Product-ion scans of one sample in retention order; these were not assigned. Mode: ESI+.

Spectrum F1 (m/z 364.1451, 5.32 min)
99.003 [284] 117.089 [335] 138.918 [310]
154.929 [284] 190.821 [284] 195.134 [289]
195.982 [239] 198.938 [335] 221.064 [259]
303.193 [269] 320.303 [305] 323.119 [289]
341.130 [716] 342.132 [609] 347.139 [259]
359.139 [1000] 361.145 [274] 364.140 [452]

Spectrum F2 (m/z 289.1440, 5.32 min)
113.059 [120] 113.128 [289] 117.091 [321]
120.956 [1000] 150.144 [233] 161.063 [283]
183.179 [251] 231.116 [396] 247.167 [340]

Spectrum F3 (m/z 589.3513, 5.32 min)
109.099 [293] 111.043 [137] 120.081 [163]
120.955 [241] 138.969 [153] 154.926 [132]
190.954 [135] 199.123 [140] 285.171 [148]
289.142 [1000] 290.145 [313] 292.139 [163]
303.213 [197] 323.111 [155] 323.135 [140]
341.136 [140] 391.123 [132] 429.320 [142]

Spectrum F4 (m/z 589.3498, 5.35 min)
115.090 [101] 120.957 [383] 172.947 [105]
174.978 [103] 203.138 [118] 242.118 [107]
284.185 [124] 287.941 [107] 289.145 [1000]
290.147 [158] 291.137 [107] 307.150 [105]
308.161 [97] 313.698 [99] 341.128 [143]
359.135 [160] 439.100 [107] 587.382 [116]

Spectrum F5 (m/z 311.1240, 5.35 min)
85.104 [230] 142.938 [270] 150.080 [290]
161.106 [255] 182.201 [225] 183.209 [220]
198.190 [170] 207.172 [245] 234.190 [245]
249.225 [420] 286.078 [395] 295.130 [130]
295.229 [150] 295.283 [60] 309.232 [55]
311.127 [1000]

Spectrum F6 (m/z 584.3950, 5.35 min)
109.097 [167] 117.089 [157] 133.085 [275]
146.094 [219] 200.987 [118] 201.201 [174]
212.132 [247] 284.189 [1000] 285.190 [355]
286.197 [293] 287.742 [192] 301.227 [171]
318.228 [129] 323.123 [146] 357.271 [164]
437.207 [139] 439.112 [108] 523.288 [146]

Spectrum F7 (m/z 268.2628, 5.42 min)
82.028 [27] 112.120 [37] 115.076 [95]
121.063 [26] 123.113 [29] 134.885 [39]
151.110 [31] 174.130 [27] 189.128 [26]
209.115 [107] 209.232 [31] 210.119 [26]
211.205 [46] 211.241 [28] 212.205 [25]
229.219 [46] 232.145 [37] 268.264 [1000]

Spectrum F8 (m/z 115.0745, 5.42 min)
114.091 [1000] 114.109 [148] 115.052 [158]
115.075 [516] 115.093 [199]

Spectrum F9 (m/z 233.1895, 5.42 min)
86.931 [156] 95.081 [172] 119.087 [172]
121.081 [149] 149.130 [202] 163.106 [229]
164.141 [160] 175.149 [141] 177.004 [164]
177.147 [282] 188.161 [313] 189.158 [183]
191.140 [221] 192.185 [282] 209.198 [225]
215.179 [195] 231.098 [214] 233.189 [1000]

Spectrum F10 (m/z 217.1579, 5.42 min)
131.086 [633] 143.086 [1000] 144.087 [383]
144.111 [917] 159.076 [783] 161.094 [750]
199.165 [767] 201.185 [683]

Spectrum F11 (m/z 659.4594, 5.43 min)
117.089 [35] 126.049 [35] 148.829 [35]
160.104 [51] 268.262 [292] 290.246 [140]
291.244 [38] 324.257 [44] 335.303 [156]
336.311 [75] 337.309 [37] 371.326 [80]
373.336 [40] 390.299 [35] 390.811 [35]
393.308 [1000] 394.310 [423] 395.304 [48]

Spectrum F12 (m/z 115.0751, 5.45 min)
99.861 [264] 115.075 [1000]

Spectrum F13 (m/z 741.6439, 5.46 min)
89.057 [178] 133.092 [164] 177.109 [247]
211.205 [237] 268.264 [1000] 268.320 [181]
268.900 [157] 269.266 [519] 269.301 [125]
286.819 [112] 325.268 [167] 332.094 [199]
355.246 [160] 371.324 [143] 372.332 [275]
372.422 [265] 584.303 [108] 741.648 [251]

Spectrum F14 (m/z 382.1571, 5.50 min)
114.097 [415] 153.904 [289] 154.931 [673]
172.954 [346] 174.949 [321] 175.136 [352]
213.963 [340] 241.145 [428] 261.165 [346]
298.250 [352] 305.111 [289] 323.117 [296]
341.132 [1000] 346.147 [428] 358.111 [327]
359.142 [610] 377.148 [308] 380.301 [302]

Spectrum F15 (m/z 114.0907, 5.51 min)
94.042 [163] 114.092 [1000]

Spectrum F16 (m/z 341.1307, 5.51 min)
80.990 [94] 136.923 [316] 145.950 [248]
154.931 [1000] 155.938 [393] 163.083 [333]
240.234 [727] 242.982 [479] 265.216 [325]
316.154 [350] 317.187 [573] 323.120 [273]
341.131 [897]

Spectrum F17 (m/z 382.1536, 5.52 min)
93.075 [256] 113.961 [236] 121.098 [176]
134.006 [196] 136.940 [176] 137.928 [188]
150.959 [188] 190.961 [192] 243.165 [228]
280.261 [168] 316.157 [172] 341.124 [1000]
343.121 [164] 343.161 [184] 359.141 [220]
364.143 [312] 367.265 [224] 377.144 [268]

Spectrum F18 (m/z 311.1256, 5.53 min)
99.116 [163] 108.088 [281] 113.137 [222]
142.944 [620] 291.202 [281] 311.127 [1000]

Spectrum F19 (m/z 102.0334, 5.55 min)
79.017 [407] 80.036 [417] 85.889 [124]
88.022 [1000] 97.026 [969]

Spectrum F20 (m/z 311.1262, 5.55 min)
85.101 [220] 113.131 [149] 141.167 [233]
142.938 [558] 144.936 [81] 148.088 [193]
155.177 [223] 205.098 [253] 209.034 [233]
237.111 [281] 291.185 [128] 293.173 [78]
294.229 [179] 301.075 [149] 311.125 [1000]

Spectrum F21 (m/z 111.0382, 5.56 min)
87.002 [1000] 96.011 [914] 99.009 [138]

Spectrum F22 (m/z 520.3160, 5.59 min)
85.104 [137] 131.063 [146] 133.084 [448]
151.098 [205] 177.109 [199] 213.144 [259]
229.075 [143] 229.219 [181] 283.174 [369]
327.261 [167] 419.227 [156] 423.332 [1000]
424.332 [181] 439.826 [210] 440.357 [784]
441.361 [278] 442.367 [305] 498.483 [154]

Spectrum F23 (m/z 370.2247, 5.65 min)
169.196 [40] 191.183 [33] 211.198 [59]
231.231 [102] 266.925 [30] 268.264 [1000]
268.707 [47] 269.264 [202] 271.085 [49]
282.273 [103] 283.274 [43] 287.216 [36]
291.263 [53] 332.187 [55] 350.130 [41]
351.273 [43] 352.172 [45] 368.168 [85]

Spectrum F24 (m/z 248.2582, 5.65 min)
85.101 [873] 86.123 [393] 99.115 [684]
121.107 [836] 123.119 [570] 127.146 [506]
129.054 [772] 150.122 [810] 169.194 [962]
177.125 [772] 187.169 [405] 229.207 [506]
231.173 [658] 231.229 [658] 232.238 [633]
240.940 [1000]

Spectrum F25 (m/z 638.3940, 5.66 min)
113.130 [37] 153.867 [33] 169.194 [56]
207.221 [41] 231.230 [306] 232.233 [71]
248.258 [1000] 249.260 [187] 250.166 [30]
250.265 [60] 253.217 [62] 268.183 [32]
327.131 [41] 328.214 [256] 328.254 [31]
329.218 [38] 596.378 [30]

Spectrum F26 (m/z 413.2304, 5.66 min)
103.050 [1000] 104.050 [237] 141.091 [174]
144.085 [159] 186.811 [80] 214.166 [68]
217.209 [142] 227.204 [114] 241.079 [82]
281.133 [89] 287.185 [111] 309.200 [85]
310.274 [109] 312.277 [128] 334.350 [106]
360.137 [97] 368.156 [106] 368.252 [155]

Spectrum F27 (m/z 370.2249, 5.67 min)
151.073 [80] 162.130 [88] 165.084 [70]
211.203 [83] 225.902 [119] 231.235 [90]
236.154 [72] 247.155 [80] 264.038 [116]
266.272 [119] 268.263 [1000] 269.271 [147]
271.108 [88] 282.276 [866] 283.279 [412]
289.210 [90] 305.193 [74] 368.152 [139]

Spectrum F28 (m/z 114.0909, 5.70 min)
102.753 [185] 114.091 [1000]

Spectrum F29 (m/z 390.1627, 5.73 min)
149.019 [492] 207.135 [363] 223.138 [398]
241.147 [289] 254.224 [328] 259.161 [443]
261.171 [368] 262.177 [597] 283.164 [284]
287.190 [617] 303.186 [293] 349.128 [443]
353.117 [279] 367.146 [936] 368.153 [403]
371.226 [274] 376.203 [289] 385.155 [1000]

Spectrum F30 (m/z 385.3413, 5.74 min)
183.104 [54] 216.974 [62] 225.148 [60]
243.169 [115] 259.163 [79] 260.154 [55]
261.171 [104] 268.159 [54] 277.158 [74]
282.279 [1000] 282.312 [149] 283.281 [244]
284.285 [54] 306.201 [56] 349.139 [96]
367.145 [190] 368.159 [75] 385.343 [151]

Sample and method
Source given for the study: Homo sapiens
MS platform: maXis
Method: UPLC-Q-TOF maXis positive mode
Material: personal beauty product
Study: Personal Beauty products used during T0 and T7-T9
